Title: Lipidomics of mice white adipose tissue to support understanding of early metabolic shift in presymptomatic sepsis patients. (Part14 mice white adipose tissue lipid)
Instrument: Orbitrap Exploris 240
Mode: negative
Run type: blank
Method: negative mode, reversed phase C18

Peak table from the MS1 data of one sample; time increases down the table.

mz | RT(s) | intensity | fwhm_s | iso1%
728.814 | 943 | 3.0e4 | 24 | -
463.114 | 943 | 2.8e4 | 18 | -
343.909 | 943 | 2.6e4 | 8 | -
430.860 | 943 | 2.5e4 | 24 | -
802.706 | 943 | 2.5e4 | 5 | -
812.731 | 943 | 2.9e4 | 10 | -
666.060 | 943 | 2.4e4 | 11 | -
523.850 | 944 | 2.8e4 | 78 | -
702.810 | 944 | 2.5e4 | 19 | -
262.892 | 945 | 2.8e4 | 23 | -
438.874 | 945 | 2.5e4 | 32 | -
517.112 | 945 | 2.4e4 | 20 | -
807.626 | 946 | 2.3e4 | 8 | -
320.875 | 947 | 3.1e4 | 149 | -
364.878 | 947 | 2.8e4 | 24 | -
525.144 | 947 | 2.5e4 | 9 | -
596.009 | 947 | 2.4e4 | 6 | -
453.867 | 947 | 2.4e4 | 52 | -
873.611 | 948 | 2.8e4 | 61 | -
515.114 | 948 | 2.7e4 | 61 | -
400.783 | 948 | 2.3e4 | 32 | -
526.854 | 949 | 2.3e4 | 26 | -
358.860 | 949 | 3.6e4 | 20 | -
259.816 | 950 | 2.4e4 | 41 | -
864.729 | 951 | 3.3e4 | 11 | -
363.942 | 951 | 2.8e4 | 34 | -
880.214 | 951 | 2.7e4 | 11 | -
814.728 | 951 | 2.4e4 | 6 | -
500.141 | 951 | 3.0e4 | 66 | -
227.931 | 951 | 2.6e4 | 63 | -
355.158 | 951 | 2.6e4 | 63 | -
752.713 | 952 | 4.4e4 | 9 | 50
786.711 | 952 | 4.0e4 | 7 | 53
410.162 | 952 | 2.5e4 | 14 | -
627.805 | 953 | 2.5e4 | 11 | -
227.494 | 953 | 2.7e4 | 81 | -
485.885 | 953 | 2.6e4 | 14 | -
348.879 | 953 | 2.3e4 | 18 | -
773.808 | 954 | 3.2e4 | 11 | -
724.802 | 954 | 2.5e4 | 24 | -
806.626 | 955 | 3.6e4 | 47 | -
730.310 | 955 | 2.5e4 | 16 | -
527.870 | 955 | 2.8e4 | 22 | -
434.892 | 955 | 2.8e4 | 74 | -
666.060 | 955 | 2.4e4 | 11 | -
746.137 | 955 | 2.4e4 | 7 | -
458.867 | 957 | 2.4e4 | 9 | -
556.874 | 957 | 2.3e4 | 5 | -
564.148 | 958 | 2.5e4 | 12 | -
384.862 | 959 | 2.8e4 | 14 | -
634.822 | 959 | 2.6e4 | 49 | -
325.906 | 959 | 2.4e4 | 30 | -
810.754 | 962 | 3.9e4 | 7 | -
766.729 | 962 | 3.1e4 | 9 | 57
802.815 | 962 | 2.7e4 | 16 | -
698.796 | 962 | 2.6e4 | 16 | -
732.176 | 962 | 2.4e4 | 7 | -
524.867 | 962 | 2.3e4 | 7 | -
642.837 | 963 | 2.4e4 | 7 | -
317.892 | 964 | 2.6e4 | 48 | -
252.916 | 965 | 2.6e4 | 61 | -
230.900 | 965 | 2.5e4 | 22 | -
760.776 | 966 | 2.7e4 | 8 | -
447.922 | 966 | 2.5e4 | 18 | -
735.844 | 966 | 2.4e4 | 26 | -
375.877 | 967 | 2.5e4 | 66 | -
546.182 | 968 | 2.5e4 | 4 | -
295.955 | 968 | 2.4e4 | 57 | -
317.965 | 968 | 3.5e4 | 27 | -
634.890 | 969 | 2.9e4 | 20 | -
443.865 | 969 | 2.8e4 | 26 | -
517.112 | 969 | 2.5e4 | 19 | -
432.864 | 970 | 3.0e4 | 33 | -
227.967 | 970 | 2.7e4 | 88 | -
588.826 | 971 | 2.4e4 | 16 | -
584.206 | 972 | 2.9e4 | 11 | -
563.834 | 972 | 2.8e4 | 57 | -
630.810 | 972 | 2.6e4 | 11 | -
234.912 | 972 | 2.6e4 | 38 | -
770.717 | 972 | 2.5e4 | 5 | -
844.801 | 972 | 2.5e4 | 7 | -
391.898 | 972 | 2.5e4 | 20 | -
770.800 | 972 | 2.3e4 | 7 | -
780.744 | 972 | 4.7e4 | 7 | 72
463.114 | 972 | 2.6e4 | 28 | -
296.951 | 972 | 2.6e4 | 57 | -
824.770 | 973 | 3.8e4 | 5 | 53
484.834 | 973 | 2.8e4 | 43 | -
529.146 | 973 | 2.5e4 | 44 | -
391.886 | 974 | 2.8e4 | 10 | -
656.160 | 975 | 2.5e4 | 4 | -
515.114 | 976 | 3.1e4 | 6 | -
945.650 | 976 | 3.0e4 | 9 | -
735.844 | 977 | 3.0e4 | 6 | -
628.874 | 978 | 3.0e4 | 27 | -
478.390 | 978 | 2.5e4 | 44 | -
458.129 | 978 | 2.4e4 | 14 | -
331.979 | 979 | 3.4e4 | 31 | -
657.827 | 979 | 3.0e4 | 30 | -
760.776 | 980 | 2.8e4 | 12 | -
494.835 | 980 | 2.4e4 | 15 | -
619.224 | 980 | 3.3e4 | 77 | 55
921.711 | 980 | 2.7e4 | 3 | -
552.822 | 980 | 2.6e4 | 73 | -
305.900 | 980 | 2.4e4 | 41 | -
272.959 | 980 | 2.4e4 | 28 | -
360.857 | 980 | 2.3e4 | 16 | -
530.867 | 981 | 5.1e4 | 15 | -
318.937 | 981 | 4.8e4 | 106 | -
466.161 | 981 | 2.5e4 | 22 | -
735.844 | 982 | 3.6e4 | 9 | -
835.615 | 982 | 2.7e4 | 5 | -
581.526 | 982 | 2.6e4 | 21 | -
683.831 | 982 | 2.6e4 | 7 | -
469.000 | 982 | 2.5e4 | 31 | -
521.854 | 982 | 2.6e4 | 18 | -
430.860 | 982 | 2.4e4 | 31 | -
353.200 | 983 | 2.5e4 | 62 | -
879.664 | 983 | 2.4e4 | 11 | -
299.905 | 983 | 2.4e4 | 32 | -
453.867 | 984 | 2.7e4 | 28 | -
508.122 | 984 | 2.6e4 | 14 | -
425.865 | 986 | 2.3e4 | 20 | -
402.780 | 987 | 3.2e4 | 4 | -
400.783 | 987 | 2.7e4 | 30 | -
475.175 | 988 | 2.5e4 | 15 | -
618.786 | 988 | 2.4e4 | 18 | -
702.810 | 988 | 2.4e4 | 20 | -
526.854 | 988 | 3.0e4 | 32 | -
773.808 | 988 | 2.6e4 | 14 | -
449.312 | 988 | 2.4e4 | 18 | -
562.823 | 989 | 2.7e4 | 19 | -
363.941 | 989 | 2.6e4 | 26 | -
808.775 | 990 | 3.6e4 | 5 | 73
208.936 | 990 | 3.0e4 | 5 | -
447.921 | 990 | 2.6e4 | 21 | -
876.764 | 990 | 2.5e4 | 5 | -
399.927 | 990 | 2.4e4 | 27 | -
734.829 | 991 | 3.4e4 | 82 | -
564.148 | 991 | 2.6e4 | 9 | -
701.809 | 992 | 2.7e4 | 55 | -
696.859 | 993 | 2.3e4 | 4 | -
234.912 | 994 | 2.6e4 | 38 | -
521.854 | 994 | 2.6e4 | 51 | -
524.867 | 995 | 2.9e4 | 21 | -
506.861 | 995 | 2.6e4 | 105 | -
627.805 | 996 | 2.9e4 | 8 | -
657.828 | 996 | 2.7e4 | 11 | -
727.812 | 996 | 2.6e4 | 49 | -
556.874 | 996 | 2.5e4 | 26 | -
661.839 | 997 | 2.4e4 | 17 | -
802.815 | 997 | 3.2e4 | 15 | -
987.695 | 997 | 2.9e4 | 9 | -
396.146 | 997 | 2.7e4 | 20 | -
792.859 | 997 | 2.4e4 | 22 | -
718.855 | 998 | 5.5e4 | 64 | -
692.790 | 998 | 3.9e4 | 134 | -
735.844 | 998 | 3.7e4 | 11 | -
663.844 | 998 | 2.9e4 | 22 | -
607.328 | 999 | 3.1e4 | 20 | -
498.847 | 999 | 2.7e4 | 12 | -
201.941 | 999 | 2.4e4 | 5 | -
705.821 | 1000 | 4.4e4 | 13 | -
259.897 | 1000 | 2.7e4 | 59 | -
438.873 | 1000 | 2.5e4 | 49 | -
342.007 | 1001 | 2.8e4 | 9 | -
388.891 | 1001 | 2.8e4 | 7 | -
264.934 | 1001 | 2.6e4 | 16 | -
515.114 | 1001 | 3.1e4 | 20 | -
366.874 | 1001 | 2.4e4 | 24 | -
945.650 | 1002 | 2.9e4 | 29 | -
364.939 | 1002 | 2.9e4 | 46 | -
754.762 | 1002 | 2.5e4 | 5 | -
458.867 | 1003 | 3.2e4 | 28 | -
523.850 | 1004 | 2.7e4 | 50 | -
559.818 | 1005 | 3.1e4 | 32 | -
627.805 | 1005 | 2.9e4 | 12 | -
430.860 | 1005 | 2.6e4 | 12 | -
296.951 | 1006 | 2.7e4 | 19 | -
434.862 | 1007 | 3.1e4 | 7 | -
475.175 | 1007 | 2.8e4 | 42 | -
469.000 | 1007 | 2.4e4 | 7 | -
649.798 | 1007 | 2.4e4 | 18 | -
741.861 | 1008 | 2.4e4 | 16 | -
463.896 | 1009 | 4.8e4 | 82 | -
227.931 | 1009 | 2.9e4 | 49 | -
337.205 | 1009 | 2.5e4 | 17 | -
320.934 | 1009 | 2.5e4 | 22 | -
453.867 | 1009 | 2.5e4 | 12 | -
656.160 | 1009 | 2.4e4 | 12 | -
609.557 | 1009 | 5.5e4 | 8 | -
445.085 | 1009 | 3.2e4 | 23 | -
620.810 | 1009 | 3.1e4 | 8 | -
773.809 | 1009 | 3.0e4 | 49 | -
299.960 | 1009 | 2.9e4 | 7 | -
443.865 | 1009 | 2.7e4 | 60 | -
870.805 | 1009 | 2.4e4 | 5 | -
780.825 | 1010 | 3.4e4 | 30 | -
696.860 | 1010 | 3.0e4 | 11 | -
402.885 | 1010 | 2.9e4 | 61 | -
393.893 | 1010 | 2.9e4 | 75 | -
779.824 | 1010 | 2.6e4 | 29 | -
494.245 | 1010 | 2.6e4 | 20 | -
581.526 | 1011 | 4.8e4 | 7 | 35
708.826 | 1011 | 4.8e4 | 8 | -
666.841 | 1011 | 4.5e4 | 16 | -
201.071 | 1011 | 4.4e4 | 11 | -
344.135 | 1011 | 4.1e4 | 7 | -
311.944 | 1011 | 4.0e4 | 30 | -
730.819 | 1011 | 3.5e4 | 31 | -
420.899 | 1011 | 2.9e4 | 78 | -
239.067 | 1011 | 2.8e4 | 172 | -
656.814 | 1011 | 2.8e4 | 80 | -
259.816 | 1011 | 2.8e4 | 3 | -
341.109 | 1011 | 2.7e4 | 13 | -
253.965 | 1011 | 2.6e4 | 12 | -
581.811 | 1011 | 2.3e4 | 5 | -
624.802 | 1011 | 5.3e4 | 51 | -
315.041 | 1011 | 4.3e4 | 7 | -
478.390 | 1011 | 3.8e4 | 8 | -
562.822 | 1011 | 3.7e4 | 7 | -
284.925 | 1011 | 3.7e4 | 53 | -
689.846 | 1011 | 3.4e4 | 10 | -
463.114 | 1011 | 3.1e4 | 69 | -
585.825 | 1011 | 3.0e4 | 14 | -
437.892 | 1011 | 2.7e4 | 7 | -
220.845 | 1011 | 2.7e4 | 7 | -
250.145 | 1011 | 2.6e4 | 17 | -
610.560 | 1011 | 2.6e4 | 5 | -
731.832 | 1011 | 2.5e4 | 10 | -
286.922 | 1011 | 2.3e4 | 6 | -
621.860 | 1012 | 3.6e4 | 9 | -
704.812 | 1012 | 3.0e4 | 19 | -
459.326 | 1012 | 2.9e4 | 5 | -
642.836 | 1012 | 2.4e4 | 11 | -
630.810 | 1012 | 2.4e4 | 3 | -
702.877 | 1012 | 2.3e4 | 11 | -
640.839 | 1013 | 5.1e4 | 114 | -
566.903 | 1013 | 3.9e4 | 27 | -
659.825 | 1013 | 3.9e4 | 42 | -
805.623 | 1013 | 3.1e4 | 8 | -
953.233 | 1013 | 3.1e4 | 44 | -
588.825 | 1013 | 2.6e4 | 3 | -
760.775 | 1013 | 2.6e4 | 5 | -
502.849 | 1013 | 2.5e4 | 17 | -
556.815 | 1013 | 5.7e4 | 63 | -
720.790 | 1013 | 3.0e4 | 12 | -
802.816 | 1013 | 2.6e4 | 16 | -
293.884 | 1013 | 2.6e4 | 204 | -
348.879 | 1013 | 2.5e4 | 7 | -
295.954 | 1013 | 2.5e4 | 6 | -
309.174 | 1014 | 4.7e4 | 22 | -
444.106 | 1014 | 4.2e4 | 17 | -
554.213 | 1014 | 2.6e4 | 44 | -
757.833 | 1014 | 2.7e4 | 6 | -
556.874 | 1015 | 2.3e4 | 27 | -
331.979 | 1017 | 2.3e4 | 3 | -
317.892 | 1017 | 2.3e4 | 9 | -
611.831 | 1017 | 2.6e4 | 11 | -
618.787 | 1017 | 2.4e4 | 19 | -
575.179 | 1018 | 2.7e4 | 3 | -
702.809 | 1019 | 2.8e4 | 26 | -
264.934 | 1019 | 2.6e4 | 63 | -
498.848 | 1019 | 2.4e4 | 18 | -
356.910 | 1020 | 3.3e4 | 88 | -
350.928 | 1020 | 2.7e4 | 40 | -
233.915 | 1020 | 2.6e4 | 12 | -
208.936 | 1020 | 2.8e4 | 90 | -
447.920 | 1020 | 2.7e4 | 21 | -
634.890 | 1024 | 3.2e4 | 96 | -
724.801 | 1024 | 2.6e4 | 13 | -
502.850 | 1024 | 2.5e4 | 8 | -
363.942 | 1024 | 2.8e4 | 15 | -
366.905 | 1024 | 2.7e4 | 24 | -
458.129 | 1024 | 2.4e4 | 40 | -
332.922 | 1025 | 4.9e4 | 97 | -
588.827 | 1025 | 3.0e4 | 15 | -
608.193 | 1025 | 2.8e4 | 14 | -
396.146 | 1026 | 2.4e4 | 15 | -
607.328 | 1026 | 2.8e4 | 40 | -
466.161 | 1026 | 2.4e4 | 34 | -
315.877 | 1026 | 2.4e4 | 15 | -
525.144 | 1026 | 2.3e4 | 21 | -
656.160 | 1026 | 2.3e4 | 15 | -
489.214 | 1027 | 2.8e4 | 22 | -
425.865 | 1028 | 3.0e4 | 27 | -
272.959 | 1028 | 2.3e4 | 4 | -
394.175 | 1028 | 2.6e4 | 17 | -
786.842 | 1029 | 4.4e4 | 129 | -
515.114 | 1029 | 3.2e4 | 13 | -
589.841 | 1029 | 3.0e4 | 69 | -
399.927 | 1029 | 2.8e4 | 15 | -
683.174 | 1029 | 2.5e4 | 9 | -
517.112 | 1030 | 2.7e4 | 11 | -
844.801 | 1030 | 2.7e4 | 18 | -
322.893 | 1030 | 2.3e4 | 26 | -
841.797 | 1031 | 3.4e4 | 22 | -
231.871 | 1031 | 2.5e4 | 25 | -
355.158 | 1032 | 2.7e4 | 23 | -
760.777 | 1032 | 2.4e4 | 11 | -
628.874 | 1032 | 3.1e4 | 9 | -
666.059 | 1034 | 2.6e4 | 6 | -
627.806 | 1034 | 2.4e4 | 6 | -
288.859 | 1034 | 2.4e4 | 16 | -
779.824 | 1034 | 3.2e4 | 28 | -
502.849 | 1035 | 2.5e4 | 3 | -
475.886 | 1035 | 2.4e4 | 13 | -
363.941 | 1036 | 2.9e4 | 6 | -
453.867 | 1037 | 2.5e4 | 24 | -
331.979 | 1037 | 2.4e4 | 38 | -
608.193 | 1038 | 2.4e4 | 13 | -
741.862 | 1038 | 2.3e4 | 10 | -
621.860 | 1039 | 2.9e4 | 11 | -
385.879 | 1041 | 3.3e4 | 47 | -
588.826 | 1042 | 2.6e4 | 9 | -
656.159 | 1043 | 2.8e4 | 17 | -
570.837 | 1044 | 3.0e4 | 13 | -
447.920 | 1044 | 2.8e4 | 6 | -
666.060 | 1044 | 2.4e4 | 5 | -
730.818 | 1045 | 3.5e4 | 26 | -
492.898 | 1045 | 2.6e4 | 37 | -
206.994 | 1046 | 3.7e4 | 31 | -
562.822 | 1046 | 2.8e4 | 8 | -
628.251 | 1046 | 2.5e4 | 15 | -
689.847 | 1047 | 3.3e4 | 62 | -
494.835 | 1047 | 2.7e4 | 15 | -
712.838 | 1047 | 2.7e4 | 20 | -
584.206 | 1047 | 2.5e4 | 17 | -
727.813 | 1048 | 3.5e4 | 22 | -
656.813 | 1048 | 2.6e4 | 15 | -
806.196 | 1048 | 2.5e4 | 15 | -
446.103 | 1048 | 3.5e4 | 14 | -
614.773 | 1048 | 2.3e4 | 9 | -
630.811 | 1049 | 2.4e4 | 27 | -
475.175 | 1049 | 2.7e4 | 7 | -
317.927 | 1049 | 2.4e4 | 18 | -
288.859 | 1050 | 3.0e4 | 9 | -
355.158 | 1050 | 2.5e4 | 4 | -
620.810 | 1051 | 3.0e4 | 24 | -
250.145 | 1051 | 2.7e4 | 8 | -
299.960 | 1051 | 2.5e4 | 10 | -
453.867 | 1051 | 2.6e4 | 19 | -
394.175 | 1051 | 2.5e4 | 20 | -
434.892 | 1052 | 3.0e4 | 9 | -
721.800 | 1052 | 2.8e4 | 11 | -
500.141 | 1052 | 2.8e4 | 53 | -
447.920 | 1052 | 2.4e4 | 7 | -
320.875 | 1053 | 3.4e4 | 49 | -
666.060 | 1053 | 2.7e4 | 7 | -
648.853 | 1053 | 2.6e4 | 10 | -
659.825 | 1054 | 4.3e4 | 32 | -
604.197 | 1054 | 2.6e4 | 19 | -
286.861 | 1054 | 2.3e4 | 15 | -
256.940 | 1055 | 2.6e4 | 10 | -
596.165 | 1055 | 2.4e4 | 6 | -
489.214 | 1055 | 3.4e4 | 21 | -
295.955 | 1056 | 2.3e4 | 16 | -
352.912 | 1057 | 6.0e4 | 125 | -
772.800 | 1057 | 2.4e4 | 9 | -
356.910 | 1057 | 2.4e4 | 5 | -
351.942 | 1057 | 3.9e4 | 35 | -
364.940 | 1058 | 2.8e4 | 5 | -
282.941 | 1058 | 2.7e4 | 19 | -
649.798 | 1059 | 2.4e4 | 7 | -
469.000 | 1059 | 2.3e4 | 41 | -
556.874 | 1059 | 2.7e4 | 19 | -
449.855 | 1059 | 2.3e4 | 8 | -
699.808 | 1060 | 2.3e4 | 9 | -
293.884 | 1060 | 2.3e4 | 11 | -
243.955 | 1061 | 3.9e4 | 22 | -
523.850 | 1061 | 3.8e4 | 43 | -
725.815 | 1061 | 3.0e4 | 7 | -
679.818 | 1061 | 2.5e4 | 5 | -
387.875 | 1062 | 3.5e4 | 20 | -
809.850 | 1062 | 3.0e4 | 15 | -
734.829 | 1062 | 2.9e4 | 26 | -
799.820 | 1063 | 2.7e4 | 16 | -
355.158 | 1063 | 2.6e4 | 18 | -
427.860 | 1063 | 2.5e4 | 32 | -
434.892 | 1063 | 2.7e4 | 4 | -
466.161 | 1063 | 2.4e4 | 14 | -
315.877 | 1064 | 2.9e4 | 24 | -
342.007 | 1064 | 2.5e4 | 7 | -
228.963 | 1065 | 3.2e4 | 14 | -
337.205 | 1065 | 2.8e4 | 26 | -
437.892 | 1065 | 2.5e4 | 10 | -
385.953 | 1065 | 2.5e4 | 26 | -
704.813 | 1065 | 3.1e4 | 44 | -
721.802 | 1067 | 2.9e4 | 7 | -
506.861 | 1067 | 2.7e4 | 28 | -
484.834 | 1068 | 3.2e4 | 39 | -
227.967 | 1068 | 2.8e4 | 11 | -
589.841 | 1068 | 2.7e4 | 6 | -
521.855 | 1068 | 2.6e4 | 7 | -
227.494 | 1068 | 2.5e4 | 65 | -
431.857 | 1068 | 2.4e4 | 4 | -
705.821 | 1068 | 2.4e4 | 28 | -
574.848 | 1069 | 2.4e4 | 21 | -
445.085 | 1069 | 2.3e4 | 19 | -
297.908 | 1069 | 2.4e4 | 7 | -
